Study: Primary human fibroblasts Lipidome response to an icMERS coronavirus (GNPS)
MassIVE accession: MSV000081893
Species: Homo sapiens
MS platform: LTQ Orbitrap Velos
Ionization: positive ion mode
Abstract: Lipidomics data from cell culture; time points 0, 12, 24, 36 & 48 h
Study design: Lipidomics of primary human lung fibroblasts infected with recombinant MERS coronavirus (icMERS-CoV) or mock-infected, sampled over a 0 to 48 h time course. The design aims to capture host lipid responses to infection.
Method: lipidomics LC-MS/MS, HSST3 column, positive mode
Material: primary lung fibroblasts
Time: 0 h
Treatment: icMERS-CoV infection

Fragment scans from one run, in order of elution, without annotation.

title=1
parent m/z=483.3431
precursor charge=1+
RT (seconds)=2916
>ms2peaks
171.0421 [10] | 227.1142 [8] | 239.2922 [9] | 267.2532 [37] | 283.2586 [10] | 297.3490 [9]
329.1961 [61] | 343.2498 [54] | 423.3495 [58] | 424.3886 [10] | 425.2683 [18] | 447.3278 [18]
464.5001 [36] | 465.4436 [100] | 466.4315 [76] | 474.8353 [23]

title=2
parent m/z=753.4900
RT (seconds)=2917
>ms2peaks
95.0857 [2] | 123.1168 [2] | 146.9812 [100] | 147.9849 [5] | 184.0725 [17] | 227.2000 [4]
439.2214 [3] | 440.2218 [2] | 547.4712 [7] | 548.4732 [34] | 569.4507 [9] | 570.4555 [45]
694.4456 [8]

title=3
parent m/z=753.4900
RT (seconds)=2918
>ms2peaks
569.5687 [6] | 570.5574 [19] | 655.7241 [2] | 693.5612 [29] | 694.5619 [100] | 695.3744 [6]
735.3728 [4]

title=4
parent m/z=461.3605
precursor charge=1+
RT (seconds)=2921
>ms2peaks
83.0806 [5] | 85.1105 [26] | 99.0975 [30] | 113.0578 [8] | 141.1168 [67] | 149.0011 [8]
155.1276 [63] | 167.0415 [2] | 289.0786 [100] | 289.7801 [3] | 303.1144 [91] | 303.7541 [4]
307.1618 [40] | 321.1890 [30] | 443.4163 [4]

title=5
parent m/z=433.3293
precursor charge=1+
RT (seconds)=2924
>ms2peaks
85.0898 [39] | 97.0388 [2] | 121.1185 [4] | 123.1318 [3] | 127.0637 [54] | 141.0943 [67]
148.9847 [25] | 150.9416 [2] | 163.1605 [3] | 167.0926 [4] | 209.0617 [7] | 211.0461 [7]
275.1011 [100] | 279.0839 [4] | 283.1086 [2] | 289.0829 [100] | 289.9291 [5] | 293.1517 [30]
303.3127 [3] | 307.2084 [36] | 313.3235 [3] | 319.0191 [12] | 320.9068 [69] | 321.7932 [5]
322.9424 [60] | 335.4132 [4] | 345.1186 [5] | 349.3517 [5] | 363.4007 [5] | 373.3240 [4]
375.2244 [8] | 377.4557 [6] | 387.3763 [3] | 397.3114 [10] | 415.3526 [50] | 416.4008 [30]

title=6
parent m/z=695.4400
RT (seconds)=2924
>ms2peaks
137.0957 [5] | 146.9815 [5] | 184.0728 [30] | 185.0762 [10] | 186.0772 [6] | 193.1583 [9]
221.1528 [59] | 227.1995 [8] | 228.2016 [6] | 229.2062 [3] | 255.2309 [6] | 256.2344 [7]
257.2376 [4] | 281.2480 [2] | 307.1078 [6] | 309.2784 [3] | 363.1705 [100] | 419.2329 [71]
459.2640 [3] | 475.2968 [17] | 481.2437 [2] | 499.2603 [7] | 509.2445 [5] | 527.2534 [31]
535.2939 [9] | 537.3096 [3] | 555.3217 [9] | 583.3165 [41] | 591.3574 [12] | 592.3607 [4]
597.4816 [3] | 605.3811 [3] | 611.3818 [7] | 639.3782 [33] | 647.4209 [13] | 695.4473 [15]

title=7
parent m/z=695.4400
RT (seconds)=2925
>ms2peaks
363.2424 [7] | 419.3047 [18] | 475.2850 [20] | 565.3518 [5] | 583.3713 [11] | 591.4294 [2]
621.4860 [7] | 639.4294 [81] | 647.5008 [100] | 648.4321 [4] | 661.5341 [3] | 677.5528 [8]

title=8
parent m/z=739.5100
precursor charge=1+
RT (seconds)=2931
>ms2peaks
184.1312 [19] | 419.2717 [7] | 462.5022 [6] | 516.3533 [6] | 521.4124 [7] | 559.8878 [7]
579.2817 [12] | 597.9481 [11] | 598.6663 [52] | 603.7701 [15] | 607.9088 [9] | 608.7930 [53]
609.6553 [8] | 615.6135 [11] | 618.7765 [6] | 620.1607 [8] | 621.5762 [9] | 639.6121 [6]
640.5607 [6] | 641.6963 [10] | 645.4971 [12] | 654.3937 [12] | 659.4971 [5] | 663.8217 [24]
665.4034 [9] | 679.3267 [19] | 680.6108 [100] | 681.6404 [17] | 702.6250 [6] | 707.6180 [6]
709.7618 [7] | 721.0210 [6] | 721.7120 [39] | 722.4747 [9] | 723.6193 [8] | 730.7275 [6]

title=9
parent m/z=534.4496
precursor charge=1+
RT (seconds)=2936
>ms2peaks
275.2562 [7] | 276.2288 [6] | 293.3540 [5] | 294.1957 [7] | 313.2261 [4] | 328.8661 [3]
346.2122 [6] | 347.3340 [12] | 348.3051 [15] | 351.1866 [3] | 364.3931 [3] | 380.4395 [4]
394.4228 [3] | 404.3766 [4] | 422.3983 [3] | 423.1007 [4] | 433.5085 [4] | 449.1467 [5]
458.1574 [5] | 473.5520 [3] | 474.4820 [12] | 475.4162 [3] | 476.4439 [12] | 478.4740 [7]
479.3117 [41] | 481.3257 [3] | 488.5880 [4] | 491.5470 [3] | 498.5613 [7] | 499.4182 [13]
502.2784 [5] | 506.6891 [5] | 516.4766 [100] | 517.3829 [34] | 525.5406 [8] | 526.7132 [3]

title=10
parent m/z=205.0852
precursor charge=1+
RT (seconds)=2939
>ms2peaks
109.1244 [12] | 121.0158 [22] | 123.0447 [28] | 135.0317 [11] | 142.9473 [5] | 144.1450 [26]
147.0832 [20] | 149.1130 [100] | 161.0627 [14] | 163.1183 [50] | 163.9394 [20] | 165.0775 [8]
177.0955 [62] | 187.1927 [99]

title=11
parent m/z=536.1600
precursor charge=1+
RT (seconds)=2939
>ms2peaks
147.0652 [5] | 149.0445 [55] | 167.0550 [12] | 221.0838 [12] | 223.0629 [11] | 225.0423 [3]
239.0941 [6] | 281.0504 [70] | 299.0609 [100] | 326.9648 [6] | 341.0169 [9] | 344.9754 [20]
355.0686 [3] | 359.0273 [16] | 415.0353 [47] | 479.2327 [4] | 503.1060 [3]

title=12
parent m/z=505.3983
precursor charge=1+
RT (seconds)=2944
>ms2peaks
123.0331 [4] | 151.1772 [4] | 195.0830 [3] | 199.1082 [4] | 223.1731 [6] | 243.1891 [4]
281.1347 [8] | 282.0341 [3] | 283.0356 [10] | 285.1504 [3] | 291.1488 [4] | 337.2566 [6]
361.3571 [5] | 363.4476 [4] | 364.8365 [5] | 396.4447 [4] | 405.4328 [3] | 417.4028 [6]
421.2661 [4] | 429.3756 [7] | 431.4703 [7] | 444.1909 [8] | 445.3274 [30] | 446.4915 [3]
447.4171 [8] | 448.3206 [3] | 449.5385 [9] | 459.4265 [12] | 461.2784 [10] | 469.3979 [6]
473.3858 [6] | 486.4634 [3] | 487.4675 [100] | 488.4498 [30] | 496.9719 [49] | 497.7024 [7]

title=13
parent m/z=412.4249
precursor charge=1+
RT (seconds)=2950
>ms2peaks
255.3138 [2] | 282.3389 [4] | 295.3443 [2] | 300.3365 [12] | 301.1732 [44] | 311.3146 [4]
313.2804 [5] | 325.2926 [3] | 338.4136 [11] | 352.3306 [11] | 353.2526 [5] | 354.3275 [4]
355.3407 [3] | 359.3590 [2] | 370.3858 [5] | 376.2585 [3] | 377.4174 [7] | 380.4601 [3]
382.4183 [3] | 383.4593 [3] | 394.4171 [100] | 395.3181 [32]

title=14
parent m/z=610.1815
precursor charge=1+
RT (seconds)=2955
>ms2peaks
149.0444 [16] | 167.0549 [4] | 221.0836 [26] | 225.0422 [2] | 239.0941 [15] | 266.9977 [5]
281.0501 [14] | 285.0086 [26] | 299.0607 [19] | 344.9754 [4] | 355.0688 [100] | 400.9834 [10]
415.0351 [10] | 418.9940 [7] | 489.0548 [2]

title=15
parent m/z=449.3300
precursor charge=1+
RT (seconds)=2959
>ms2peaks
85.0717 [25] | 123.1023 [7] | 141.0860 [79] | 142.1763 [62] | 149.0527 [11] | 150.1304 [4]
151.1588 [7] | 156.9901 [4] | 159.1780 [3] | 165.2037 [5] | 233.2830 [4] | 235.2045 [5]
283.2784 [3] | 289.2035 [45] | 290.2157 [100] | 291.1949 [100] | 305.2924 [3] | 307.2435 [11]
308.2700 [20] | 309.3099 [36] | 321.3346 [4] | 325.3566 [3] | 345.1549 [4] | 363.4283 [4]
375.4138 [4] | 389.3575 [9] | 391.4545 [21] | 393.3602 [10] | 403.4427 [9] | 405.2603 [3]
414.2352 [4] | 417.4639 [4] | 431.4617 [93] | 432.2603 [13] | 433.1545 [95] | 440.3969 [3]

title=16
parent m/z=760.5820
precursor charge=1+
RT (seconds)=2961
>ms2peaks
184.0430 [100] | 281.1217 [11] | 282.1237 [6] | 283.0722 [6] | 341.1573 [2] | 429.1596 [3]
430.1909 [3] | 431.1595 [5] | 441.4469 [3] | 503.3631 [4] | 504.2501 [5] | 505.2469 [11]
575.5865 [20] | 619.5854 [6] | 742.6810 [8] | 743.6477 [4]

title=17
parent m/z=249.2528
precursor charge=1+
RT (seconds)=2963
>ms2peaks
118.1223 [37] | 132.1379 [100] | 161.0957 [3]

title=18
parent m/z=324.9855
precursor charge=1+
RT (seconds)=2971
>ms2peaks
123.1459 [5] | 137.0816 [4] | 177.1787 [2] | 180.1038 [3] | 183.2253 [6] | 194.2442 [3]
207.2034 [4] | 210.1201 [2] | 212.1353 [4] | 213.1777 [3] | 221.1727 [3] | 225.2160 [8]
227.1087 [3] | 231.1682 [2] | 240.2840 [4] | 249.1292 [5] | 256.3130 [6] | 259.2682 [4]
264.2598 [10] | 265.1805 [16] | 267.2337 [8] | 268.2798 [4] | 269.1775 [16] | 277.8141 [4]
280.3098 [2] | 282.1145 [5] | 283.1553 [3] | 289.2564 [14] | 293.2196 [3] | 297.2915 [3]
306.1875 [18] | 307.2290 [100] | 308.1978 [13] | 310.1164 [4]

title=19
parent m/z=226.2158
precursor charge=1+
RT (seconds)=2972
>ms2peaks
86.1133 [27] | 124.1386 [2] | 128.1473 [2] | 136.1274 [3] | 141.1040 [14] | 150.1543 [34]
155.1154 [5] | 166.0752 [55] | 167.1721 [100] | 169.1893 [2] | 170.1239 [2] | 180.1098 [5]
184.1498 [5] | 192.1140 [3] | 208.2090 [22] | 209.2660 [22]

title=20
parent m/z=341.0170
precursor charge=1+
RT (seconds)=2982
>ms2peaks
91.0572 [2] | 324.9856 [42] | 341.0167 [100]

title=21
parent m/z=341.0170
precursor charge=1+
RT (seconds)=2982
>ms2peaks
81.0900 [2] | 83.0829 [2] | 95.1151 [4] | 109.0312 [5] | 137.0656 [4] | 153.0958 [2]
155.0792 [3] | 191.1402 [3] | 209.1094 [5] | 221.1268 [3] | 253.2454 [3] | 255.2904 [2]
267.2433 [6] | 271.2290 [2] | 277.2133 [2] | 281.2361 [10] | 285.2944 [6] | 295.3438 [5]
297.1946 [3] | 299.2555 [7] | 304.1952 [3] | 305.2408 [6] | 322.3693 [10] | 323.2269 [27]
324.9891 [100] | 326.0531 [14] | 326.9321 [2]

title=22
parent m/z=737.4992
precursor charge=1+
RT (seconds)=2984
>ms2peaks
101.1088 [7] | 106.8744 [9] | 146.9814 [21] | 148.8387 [7] | 184.0728 [73] | 220.8177 [7]
220.8731 [7] | 237.7341 [7] | 255.2284 [10] | 260.7452 [7] | 307.0229 [7] | 314.0930 [7]
315.2781 [6] | 389.8311 [7] | 421.1530 [7] | 440.3527 [7] | 483.2264 [6] | 549.3092 [11]
554.4893 [100] | 605.3808 [18] | 639.4296 [8] | 661.4346 [33] | 678.4808 [43]

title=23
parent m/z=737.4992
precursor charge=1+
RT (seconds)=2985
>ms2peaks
184.0972 [3] | 255.2222 [5] | 311.3046 [4] | 322.3521 [4] | 344.2530 [2] | 401.2580 [2]
505.5137 [3] | 509.5575 [3] | 552.5892 [7] | 553.8519 [3] | 554.5657 [4] | 596.8089 [4]
609.7473 [5] | 613.6624 [2] | 623.5063 [4] | 624.6814 [3] | 639.6619 [15] | 661.6062 [4]
663.7925 [3] | 677.6989 [12] | 678.6644 [71] | 679.5272 [100] | 680.6877 [3] | 681.5714 [3]
690.9220 [4] | 693.6554 [4] | 695.9200 [2] | 702.8142 [3] | 703.6346 [2] | 705.7700 [4]
719.0039 [9] | 719.7251 [28] | 720.7793 [20]

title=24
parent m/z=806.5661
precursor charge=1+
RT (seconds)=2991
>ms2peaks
184.0078 [100] | 570.3542 [2] | 623.5633 [3] | 719.5573 [76] | 720.5276 [2] | 747.5453 [13]
788.6884 [3]

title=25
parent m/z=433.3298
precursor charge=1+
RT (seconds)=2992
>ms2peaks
99.1355 [14] | 123.1660 [5] | 127.0911 [59] | 139.1649 [4] | 141.0845 [66] | 148.9909 [25]
165.1859 [4] | 167.1827 [4] | 205.2433 [3] | 208.9464 [6] | 210.8720 [7] | 261.2281 [3]
275.0782 [100] | 289.0874 [86] | 289.7408 [7] | 293.2366 [24] | 307.2652 [25] | 318.9828 [4]
320.0554 [3] | 320.9159 [66] | 322.0729 [5] | 322.9435 [52] | 335.3656 [4] | 343.0503 [26]
344.0772 [14] | 345.0633 [53] | 357.4368 [3] | 363.2245 [6] | 373.3262 [5] | 376.9216 [6]
395.3925 [9] | 397.4283 [8] | 401.4789 [20] | 415.3826 [61] | 416.2804 [20] | 424.9765 [3]

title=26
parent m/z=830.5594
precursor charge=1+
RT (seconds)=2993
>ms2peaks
184.0184 [74] | 241.1765 [57] | 269.2015 [5] | 399.4144 [4] | 427.3219 [55] | 455.4828 [3]
555.4673 [4] | 585.5765 [4] | 613.4595 [100] | 614.4353 [2] | 641.5666 [6] | 647.5764 [2]
743.6127 [8] | 770.6086 [3] | 771.6105 [19] | 812.6918 [6] | 813.7526 [3]

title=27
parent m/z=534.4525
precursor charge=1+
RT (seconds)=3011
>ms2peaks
169.1382 [4] | 268.3266 [4] | 292.2988 [3] | 322.3998 [5] | 326.3992 [5] | 335.3722 [3]
343.3185 [4] | 347.3522 [4] | 379.3781 [3] | 386.8489 [3] | 403.3857 [4] | 413.8916 [4]
447.3980 [11] | 456.8124 [4] | 458.4524 [6] | 459.4462 [5] | 461.3727 [4] | 474.5016 [8]
475.4834 [5] | 476.4748 [17] | 477.4911 [6] | 478.4994 [6] | 479.3561 [9] | 488.7351 [8]
489.7912 [7] | 490.7283 [8] | 491.5866 [3] | 498.5989 [7] | 499.4167 [9] | 504.7625 [7]
506.6025 [4] | 515.6803 [12] | 516.5209 [100] | 517.4459 [62] | 519.4001 [4] | 526.2720 [7]

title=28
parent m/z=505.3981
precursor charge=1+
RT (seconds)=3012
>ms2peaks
141.0355 [4] | 155.8681 [3] | 184.0651 [2] | 221.1477 [2] | 246.1786 [2] | 277.3401 [2]
279.1949 [4] | 281.1332 [12] | 282.1378 [2] | 283.1382 [15] | 313.2185 [3] | 333.3226 [2]
343.1458 [3] | 345.3770 [2] | 359.2514 [4] | 373.4407 [2] | 382.8081 [2] | 393.2927 [3]
403.2761 [3] | 411.3901 [6] | 417.2223 [4] | 429.4318 [5] | 445.4010 [8] | 447.4852 [7]
448.8621 [4] | 460.3308 [9] | 461.3948 [4] | 466.9391 [4] | 469.5620 [4] | 471.2798 [4]
473.6509 [7] | 476.4061 [5] | 487.4270 [100] | 488.5665 [18] | 489.1957 [4] | 496.9331 [28]

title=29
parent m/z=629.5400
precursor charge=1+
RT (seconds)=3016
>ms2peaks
203.1871 [3] | 204.2092 [2] | 269.2874 [4] | 270.1965 [6] | 271.2206 [3] | 341.3152 [51]
342.3248 [100] | 343.3116 [69] | 344.1636 [3] | 396.3106 [2] | 611.5140 [7] | 612.4647 [3]

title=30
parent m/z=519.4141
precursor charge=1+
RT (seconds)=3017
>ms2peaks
165.2024 [3] | 251.1258 [3] | 261.0300 [3] | 267.0390 [3] | 279.2738 [3] | 281.1103 [3]
283.2882 [3] | 295.3688 [3] | 305.3234 [3] | 309.2834 [2] | 335.2968 [3] | 349.3687 [3]
351.4317 [4] | 387.2849 [3] | 391.6825 [4] | 393.3400 [4] | 407.4309 [3] | 415.1348 [2]
417.4279 [3] | 425.1884 [2] | 431.3509 [3] | 443.3694 [2] | 445.4919 [3] | 447.8545 [2]
457.5548 [3] | 461.3894 [11] | 462.4443 [4] | 463.5548 [7] | 468.2513 [2] | 473.5398 [5]
483.5257 [8] | 500.9294 [7] | 501.6081 [100] | 502.3809 [17] | 503.2497 [4] | 511.0503 [3]

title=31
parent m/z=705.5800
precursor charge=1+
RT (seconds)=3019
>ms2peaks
184.0609 [100] | 185.0507 [28] | 186.0588 [9] | 686.6812 [6] | 687.6839 [14]

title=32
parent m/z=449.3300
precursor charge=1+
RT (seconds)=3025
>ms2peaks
99.0767 [18] | 123.1443 [8] | 141.1586 [68] | 142.1359 [47] | 143.1563 [16] | 149.0643 [5]
149.9197 [5] | 151.1597 [6] | 175.1393 [3] | 239.2458 [3] | 277.3294 [3] | 281.2523 [4]
283.3315 [3] | 288.9389 [21] | 290.1366 [100] | 291.1885 [72] | 293.3103 [4] | 305.3130 [4]
307.3044 [8] | 308.2137 [24] | 309.3331 [39] | 319.6873 [4] | 334.3447 [4] | 361.4253 [6]
389.3383 [11] | 393.4808 [6] | 403.4286 [6] | 404.2783 [4] | 413.4887 [16] | 414.3561 [3]
417.5042 [10] | 430.5235 [4] | 431.4448 [90] | 432.3647 [9] | 433.1519 [29] | 438.4481 [4]

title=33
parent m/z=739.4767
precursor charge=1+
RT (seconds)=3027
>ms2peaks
121.1011 [5] | 132.1373 [7] | 132.8960 [4] | 135.1167 [4] | 146.9820 [4] | 184.0727 [100]
185.0756 [9] | 203.1792 [5] | 204.1872 [3] | 231.2561 [3] | 238.2413 [3] | 286.2632 [3]
309.2474 [3] | 311.2573 [20] | 312.2604 [14] | 340.3130 [3] | 551.9158 [3] | 598.4905 [43]
608.6679 [53] | 647.4193 [16] | 666.4745 [5]

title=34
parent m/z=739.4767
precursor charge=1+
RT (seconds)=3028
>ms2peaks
184.0509 [6] | 597.6265 [9] | 598.6080 [100] | 599.6221 [5] | 608.8589 [14] | 647.6010 [9]
663.6099 [4] | 681.5948 [4] | 704.0671 [2] | 721.6462 [6] | 722.5800 [6]

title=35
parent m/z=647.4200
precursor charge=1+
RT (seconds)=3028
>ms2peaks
479.2337 [7] | 535.2957 [54] | 591.3580 [100] | 647.4207 [87]

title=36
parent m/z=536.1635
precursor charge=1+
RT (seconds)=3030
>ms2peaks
147.0652 [4] | 149.0444 [53] | 167.0549 [14] | 221.0836 [11] | 223.0629 [10] | 225.0425 [3]
239.0940 [7] | 281.0503 [71] | 299.0608 [100] | 326.9644 [6] | 341.0168 [10] | 344.9753 [21]
355.0685 [3] | 359.0274 [16] | 415.0352 [46] | 423.1704 [2] | 479.2337 [12] | 480.2370 [5]
503.1074 [3]

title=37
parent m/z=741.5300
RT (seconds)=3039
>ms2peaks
146.9810 [7] | 162.9551 [100] | 184.0726 [10] | 502.4955 [5] | 520.5074 [3] | 558.4589 [6]
682.4534 [18]

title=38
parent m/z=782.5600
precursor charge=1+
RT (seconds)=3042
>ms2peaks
184.0533 [100] | 185.0388 [18] | 186.0746 [5] | 262.0764 [5] | 263.1030 [2] | 599.6685 [5]
723.6041 [34] | 724.5660 [3] | 764.6738 [5] | 765.6210 [2]

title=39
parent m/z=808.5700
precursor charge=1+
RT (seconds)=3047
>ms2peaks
184.0180 [100] | 184.9888 [21] | 186.0117 [6] | 222.1023 [3] | 255.2199 [17] | 283.3064 [3]
366.3022 [2] | 477.3294 [2] | 478.4857 [3] | 537.3326 [19] | 606.4476 [4] | 620.6173 [5]
621.5200 [25] | 622.5809 [3] | 623.5874 [11] | 625.5439 [2] | 648.5311 [6] | 649.6643 [10]
650.5305 [34] | 666.5874 [22] | 678.6801 [3] | 694.6007 [2] | 721.6277 [7] | 723.5818 [3]
726.7297 [13] | 749.5695 [22] | 750.6102 [3] | 762.7261 [14] | 790.7275 [10]

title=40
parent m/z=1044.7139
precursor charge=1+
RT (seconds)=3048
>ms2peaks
95.0854 [3] | 101.0596 [2] | 109.1009 [4] | 111.0438 [14] | 129.0542 [8] | 169.0852 [9]
183.1010 [15] | 183.1738 [5] | 185.1531 [2] | 187.0958 [25] | 201.1114 [9] | 201.1843 [11]
213.1851 [2] | 227.2001 [5] | 241.1428 [26] | 241.2155 [100] | 255.1585 [7] | 255.2309 [85]
269.2461 [5] | 283.2630 [4] | 297.2781 [3] | 373.1858 [3] | 387.2000 [6] | 427.3042 [18]
441.3197 [22] | 455.3354 [5] | 627.4058 [4]
